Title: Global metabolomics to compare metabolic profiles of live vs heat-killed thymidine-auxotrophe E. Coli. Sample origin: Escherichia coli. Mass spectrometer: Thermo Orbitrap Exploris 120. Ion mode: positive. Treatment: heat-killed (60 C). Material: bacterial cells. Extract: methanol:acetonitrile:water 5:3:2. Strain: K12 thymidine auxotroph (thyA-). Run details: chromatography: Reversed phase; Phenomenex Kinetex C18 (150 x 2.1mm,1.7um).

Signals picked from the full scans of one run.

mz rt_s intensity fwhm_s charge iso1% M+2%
420.885 158 1.3e5 13 - - -
412.853 158 4.9e4 19 - - -
560.504 158 4.7e4 21 - - -
409.292 158 4.5e4 2 - - -
630.411 158 3.4e4 5 - - -
374.303 159 4.2e5 3 1 21 -
352.321 159 2.1e5 3 1 28 -
579.364 159 2.0e5 4 1 36 -
341.266 159 1.6e5 2 - - -
684.203 159 1.1e5 24 1 62 -
336.311 159 1.1e5 2 - - -
319.284 159 7.6e4 1 - - -
374.882 159 6.9e4 27 - - -
376.878 159 4.0e4 6 - - -
333.146 159 3.8e4 5 - - -
430.914 159 1.7e5 17 - - -
311.164 159 1.6e5 2 - - -
557.381 159 1.4e5 3 1 28 -
425.303 159 8.8e4 2 - - -
397.379 159 6.3e4 2 - - -
442.870 159 5.8e4 12 - - -
478.844 159 5.1e4 10 - - -
298.862 159 5.0e4 26 - - -
609.433 159 3.9e4 9 - - -
546.831 159 3.8e4 5 - - -
766.537 159 3.5e4 8 - - -
447.285 159 1.2e5 2 1 36 -
635.323 159 1.1e5 2 1 42 -
488.873 159 9.3e4 11 - - -
498.901 159 8.4e4 15 - - -
276.878 159 4.2e4 21 - - -
249.915 160 3.6e4 18 - - -
297.240 160 1.4e5 2 - - -
300.290 160 7.4e4 2 - - -
99.056 160 7.9e5 6 1 4 -
126.103 160 5.7e5 10 - - -
410.856 160 7.2e4 19 - - -
608.393 160 5.2e4 3 - - -
134.071 160 4.7e4 5 - - -
96.056 160 4.4e4 14 - - -
135.079 160 3.9e4 4 - - -
563.332 161 6.7e4 5 - - -
133.033 161 5.9e4 6 - - -
566.889 161 4.2e4 12 - - -
216.125 161 4.0e4 4 - - -
164.118 161 3.7e4 4 - - -
206.104 161 3.4e4 3 - - -
210.171 161 3.4e4 2 - - -
576.466 161 9.1e4 4 1 40 -
175.098 161 1.1e5 2 - - -
407.277 161 5.8e4 2 - - -
793.528 161 5.4e4 13 - - -
229.120 161 4.8e4 12 - - -
154.117 161 4.4e4 6 - - -
221.151 161 4.4e4 3 - - -
218.140 161 4.3e4 11 - - -
148.935 161 3.7e4 10 - - -
235.167 161 3.5e4 5 - - -
247.167 161 3.3e4 5 - - -
504.306 161 8.4e4 6 - - -
308.890 161 6.9e4 29 - - -
762.503 161 5.5e4 23 - - -
187.984 161 5.2e4 28 - - -
100.014 161 4.2e4 11 - - -
482.324 162 2.5e5 6 1 25 -
531.408 162 2.4e5 5 1 34 -
110.522 162 1.3e5 1 - - -
206.894 162 8.1e4 23 - - -
92.504 162 4.1e4 25 - - -
274.881 162 5.9e4 21 - - -
365.245 162 1.2e5 2 1 22 -
387.227 162 7.4e4 2 - - -
553.390 163 6.1e5 5 1 33 6
175.098 163 6.8e4 1 - - -
665.461 163 4.8e4 18 - - -
706.496 163 4.7e4 8 - - -
541.350 163 4.7e4 5 - - -
526.288 163 4.2e4 6 - - -
353.230 163 4.0e4 4 - - -
685.436 163 7.7e5 14 1 41 10
681.484 163 3.1e5 15 - - -
352.178 163 1.8e5 2 1 23 41
140.068 163 1.6e5 2 - - -
726.463 163 5.8e4 14 1 56 -
216.151 163 3.8e4 1 - - -
614.484 163 3.4e4 2 - - -
110.522 163 1.2e5 3 - - -
526.432 163 8.3e4 5 - - -
100.014 163 5.1e4 4 - - -
754.536 163 4.6e4 40 - - -
678.408 163 3.8e4 8 - - -
656.427 163 7.9e4 12 - - -
570.458 163 5.3e4 6 - - -
734.471 163 3.4e4 10 - - -
185.989 164 1.2e5 72 - - -
111.018 164 6.6e4 3 - - -
443.334 164 6.3e4 6 - - -
632.450 164 5.9e4 5 - - -
680.481 164 6.2e5 15 - - -
682.487 164 7.7e4 12 - - -
